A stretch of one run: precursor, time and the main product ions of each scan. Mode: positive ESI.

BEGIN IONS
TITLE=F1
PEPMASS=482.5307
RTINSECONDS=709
226.2531 5
254.2848 19
255.2840 9
258.2772 11
282.3202 5
286.3096 5
464.5191 15
465.5254 6
480.5552 15
482.5316 100
END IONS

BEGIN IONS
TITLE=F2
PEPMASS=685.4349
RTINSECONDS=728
124.0896 9
137.1300 7
181.1241 12
311.2914 8
341.0226 8
510.0872 9
608.4033 11
609.3906 10
617.4941 10
685.4376 100
END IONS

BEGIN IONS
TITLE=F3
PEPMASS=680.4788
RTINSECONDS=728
292.2987 29
439.2010 21
495.2624 100
551.3289 53
552.3300 21
607.3887 66
608.4001 51
663.4420 36
664.4563 23
678.5880 23
END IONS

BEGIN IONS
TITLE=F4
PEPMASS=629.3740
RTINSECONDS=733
81.0682 8
117.1114 8
166.1041 8
265.2659 8
272.1575 7
313.2699 7
497.2699 17
609.4095 9
626.6458 11
629.3745 100
END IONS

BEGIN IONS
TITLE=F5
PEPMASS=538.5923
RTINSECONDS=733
75.9477 17
264.2707 24
270.3161 20
282.2755 38
282.3216 20
283.3140 21
482.5268 25
536.4811 21
536.6094 25
538.5959 100
END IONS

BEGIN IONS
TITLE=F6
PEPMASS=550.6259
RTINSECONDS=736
101.0698 16
311.2935 21
492.5550 18
508.5414 70
509.5492 26
531.5050 22
532.5392 17
534.5523 15
547.4376 17
550.6258 100
END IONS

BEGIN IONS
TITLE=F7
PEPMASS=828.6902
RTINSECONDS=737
184.0741 100
264.2672 57
265.2709 23
384.3849 18
618.6218 23
630.6171 47
632.6223 23
648.6286 22
689.6453 12
810.6849 21
END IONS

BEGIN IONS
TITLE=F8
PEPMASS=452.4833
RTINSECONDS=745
88.0754 8
95.0851 5
123.0820 5
151.1028 6
228.2336 13
230.2516 9
240.2689 7
256.2658 10
267.2802 5
452.4843 100
END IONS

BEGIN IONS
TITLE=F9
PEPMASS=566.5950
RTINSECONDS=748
252.2665 10
264.2673 100
264.3239 10
265.2704 29
282.2799 19
283.2853 12
284.2940 8
452.4840 10
548.5396 9
564.6269 8
END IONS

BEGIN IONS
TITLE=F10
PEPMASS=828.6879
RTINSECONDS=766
184.0742 46
264.2664 93
265.2693 35
630.6151 100
631.6200 32
632.6298 24
648.6262 49
649.6318 38
810.6741 35
811.6752 20
END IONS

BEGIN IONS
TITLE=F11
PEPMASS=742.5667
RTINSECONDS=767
121.1002 12
124.0865 12
184.0726 100
221.1382 12
308.2986 12
361.3015 14
599.5001 15
603.5259 18
605.5464 50
742.5727 14
END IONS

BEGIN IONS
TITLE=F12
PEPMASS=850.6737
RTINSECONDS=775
86.0989 12
118.1312 9
177.1099 10
275.1038 9
371.7767 10
790.5750 9
794.5818 10
795.6525 9
848.7565 10
850.6750 100
END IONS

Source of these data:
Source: Homo sapiens sputum microbiota with fermented food microbes
Mass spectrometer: maXis
Sample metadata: treatment: co-culture with fermented food FF13; material: cystic fibrosis sputum
Data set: CF Sputum vs. Food
